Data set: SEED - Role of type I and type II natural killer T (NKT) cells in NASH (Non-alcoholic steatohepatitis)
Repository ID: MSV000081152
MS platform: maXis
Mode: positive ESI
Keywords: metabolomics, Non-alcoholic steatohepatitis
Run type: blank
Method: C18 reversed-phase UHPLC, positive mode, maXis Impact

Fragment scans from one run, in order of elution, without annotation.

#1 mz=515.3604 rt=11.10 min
515.3583 100
158.9653 16
513.4167 10
107.9674 8
226.9568 5
469.3184 5
283.2632 4

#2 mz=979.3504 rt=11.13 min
309.2825 100
979.3495 46
283.2674 35
310.2882 30
977.7055 9
284.2747 9
265.2597 6
239.2449 4

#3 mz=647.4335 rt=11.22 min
647.4353 100
226.9534 13
158.9670 12
216.9220 8
87.0459 5
117.0929 5
632.0909 4
90.9795 4
203.1290 4
218.9178 4
611.4062 3

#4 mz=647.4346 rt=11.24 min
647.4346 100
158.9666 9
87.0463 8
90.9786 6
226.9555 6
645.4286 3
612.4007 3
423.2665 3
243.9452 3
611.8967 3
645.4805 3
203.1334 3
216.9286 3

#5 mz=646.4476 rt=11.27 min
87.0461 100
226.9551 92
216.9255 85
632.4247 78
643.6134 74
632.0950 70
175.1382 58
643.4203 52
612.4227 48

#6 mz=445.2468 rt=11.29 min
445.2449 100
90.9772 13
399.2414 13
443.3394 13
158.9666 8
443.3032 8
341.2003 7
107.9683 6
226.9526 5

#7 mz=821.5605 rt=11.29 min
821.5627 100
226.9540 21
200.1248 21
87.0455 19
203.1316 9
261.1693 7
117.0928 6
157.1261 6
81.0322 6
786.0287 6
229.1461 6
258.1671 5
475.2936 5
216.9218 5
417.2491 5
319.2192 4
99.0825 4
175.1355 4
171.1029 4
765.5034 4
806.5567 4
763.8643 4
145.0888 4
685.4663 4
597.3887 3

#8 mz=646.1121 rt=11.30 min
226.9534 100
87.0461 82
216.9252 71
158.9681 65
632.0925 50
90.9774 32
475.2909 30
632.7494 29
591.3677 24

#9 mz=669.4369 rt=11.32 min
669.4356 100
226.9558 65
158.9669 41
87.0453 20
90.9783 18
667.4528 14
666.7887 12
667.1116 10
647.7625 10
648.1045 9
646.4401 8
667.7908 7
294.9422 6
648.4346 5

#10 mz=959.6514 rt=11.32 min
959.6523 100
309.2842 40
87.0454 17
957.6713 13
226.9550 13
310.2882 11
283.2685 10
956.3384 9
955.9885 8
956.6673 8
956.9991 8
145.0874 6
200.1236 6
203.1314 6
957.1822 5
352.9031 5
955.6537 5
957.3345 4
216.9287 3
229.1431 3
311.2938 3
258.1636 3
294.9441 3
569.4070 3

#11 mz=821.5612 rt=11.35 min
821.5579 100
87.0457 22
226.9547 21
200.1265 18
216.9271 9
117.0943 8
203.1300 8
352.9033 6
786.0234 6
158.9654 5
533.3242 4
423.7766 4
475.2954 4
423.2708 4
742.5024 4
510.8315 4
417.2505 4
472.3078 3
341.1974 3
81.0311 3
175.1351 3
258.1626 3
476.2944 3
319.2096 3
145.0891 3

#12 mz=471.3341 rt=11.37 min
471.3330 100

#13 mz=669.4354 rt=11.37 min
669.4356 100
226.9560 59
158.9662 31
667.1151 27
666.7781 27
667.4543 25
667.7845 19
90.9773 14
87.0394 7
362.9326 7
647.7466 5
646.4332 4
667.3726 4
216.9283 4
228.9548 4

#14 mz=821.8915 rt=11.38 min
821.8965 100
226.9546 21
87.0452 21
229.1465 10
200.1251 10
261.1728 9
203.1294 9
216.9240 7
158.9663 6
763.8569 5
417.2486 5
117.0960 5
423.2711 5
352.9020 5
568.8756 4
412.8609 4
684.9754 4
394.2490 4
806.8978 4
218.9206 4
287.6841 4
145.0873 4
533.3304 4
806.5547 4
359.1977 4
591.3773 4
233.1741 4
258.1740 4
785.5145 4
90.9776 3
766.5145 3

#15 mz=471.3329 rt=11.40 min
471.3333 100
469.3832 5

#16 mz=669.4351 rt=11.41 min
669.4327 100
226.9549 96
667.4497 81
667.1157 79
667.7936 58
666.7775 53
158.9653 37
87.0456 23
90.9788 17
647.4339 8
652.1135 8
362.9305 6
311.2980 6
646.9269 6
667.5873 6

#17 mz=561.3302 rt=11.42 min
561.3282 100
559.3816 90
559.5222 50
226.9537 21
515.3232 12
90.9784 12
158.9663 10
516.3332 7
282.2835 4
309.2800 4

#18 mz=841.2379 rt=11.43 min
841.2418 100
226.9541 37
87.0442 28
430.9195 14
203.1295 14
362.9316 12
821.8988 9
261.1699 8
200.1257 7
821.5507 7
258.1684 7
822.2341 6
158.9690 6
822.5632 5
229.1461 5
475.2904 4
839.5787 4
157.1250 4
394.2489 4
294.9394 4
539.3563 4
530.3411 3
319.2116 3
826.2269 3
145.0850 3
476.2968 3

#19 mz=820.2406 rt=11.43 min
226.9530 100
87.0453 68
203.1323 51
287.1868 38
216.9231 37
258.1674 33
807.2286 29
117.0909 29
200.1254 26
316.2101 25
817.5418 24
786.0255 23
359.2138 21
229.1475 21
785.5235 21
243.9442 20
763.5187 20
818.5394 19
294.9401 19
158.9673 18
707.4531 17
261.1758 17
410.8550 17

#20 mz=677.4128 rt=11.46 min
677.4142 100
675.4545 26
226.9553 12
158.9667 9
200.9523 8
90.9766 8
216.9280 7
218.9230 6
631.4047 5
551.3318 4

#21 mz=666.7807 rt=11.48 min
666.7765 100
226.9534 42
158.9671 20
87.0452 13
203.1308 8
90.9777 7
227.9557 4
651.7883 4
117.0928 3
200.1235 3
261.1714 3
157.1246 2
651.4442 2
430.9159 2
362.9238 2
481.8097 2
341.1995 2
417.2419 2
81.0351 2
88.0506 2
652.1053 2

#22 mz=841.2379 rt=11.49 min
841.2389 100
226.9538 30
87.0455 23
200.1249 15
203.1311 13
362.9273 10
821.8918 9
430.9189 8
417.2493 7
145.0879 7
822.2251 6
81.0323 5
158.9655 5
261.1745 5
99.0805 5
423.2665 4
452.7966 4
823.5447 4
821.5493 4
88.0489 4
175.1283 3
233.1820 3
319.2095 3
294.9436 3
591.3655 3
475.2973 3
341.1923 3
229.1478 3

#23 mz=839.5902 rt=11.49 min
226.9546 100
87.0455 68
203.1301 42
362.9305 37
430.9166 34
200.1245 33
117.0925 32
158.9681 21
821.5564 19
229.1464 18
175.1353 17
233.1776 13
157.1259 12
316.2141 12
821.8929 11
417.2434 10
533.3285 10
475.2880 10
261.1770 10
423.2721 10
319.2137 9

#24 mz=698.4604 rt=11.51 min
226.9540 100
698.4544 100
158.9676 35
90.9781 12
675.4623 8
676.4601 7
326.8847 6
311.2984 6
200.9547 6

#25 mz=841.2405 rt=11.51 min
841.2399 100
87.0454 31
226.9546 26
362.9313 14
203.1321 12
821.8926 10
430.9116 8
261.1740 7
200.1258 7
158.9692 7
417.2540 7
287.1941 6
258.1659 6
822.2267 6
475.2933 5
597.9015 4
498.8950 4
825.9089 4
117.0934 4
452.2880 4
319.2090 3
457.2793 3
822.5691 3
566.8975 3
826.5608 3
713.9907 3
229.1465 3
684.4593 3
591.3710 3
765.4943 3
821.5635 3
233.1792 3

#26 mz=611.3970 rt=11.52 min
611.3942 100
158.9661 20
200.9586 16
87.0446 15
226.9557 9
588.3870 8
216.9218 6
90.9782 5

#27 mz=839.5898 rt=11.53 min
226.9547 100
87.0449 78
362.9315 34
430.9199 25
203.1312 21
145.0901 15
117.0912 14
158.9656 13
233.1793 13
115.0749 12
200.1248 12
821.5576 12
417.2509 11
229.1444 11
261.1732 11
823.5472 11
287.1885 10
99.0842 9
294.9425 9
157.1249 9
757.0078 9
316.2060 8
826.2387 8
533.3346 8
821.9070 7
822.2266 7
175.1360 7
475.2901 7
591.3731 7
626.4185 7
568.3716 6

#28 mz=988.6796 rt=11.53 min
309.2827 100
988.6747 88
310.2866 29
87.0454 20
283.2648 20
226.9560 18
986.6798 12
265.2561 10
200.1272 10
203.1313 9
985.3450 7
964.6707 7
986.3550 7
985.6685 6
986.1979 6
353.3093 5
964.9957 5
964.3298 5
986.0271 4
145.0912 4
261.1740 4
430.9182 4
987.0030 4
216.9233 4
89.0605 4

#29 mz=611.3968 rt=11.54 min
611.3927 100
87.0438 13
200.9567 12
226.9553 8
158.9664 7
217.1052 6

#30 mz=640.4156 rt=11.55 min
640.4159 100
87.0454 13
158.9663 11
226.9543 9
311.3015 8
283.2758 6
216.9264 6
177.1155 6
298.9737 5
637.4227 5
638.4512 5
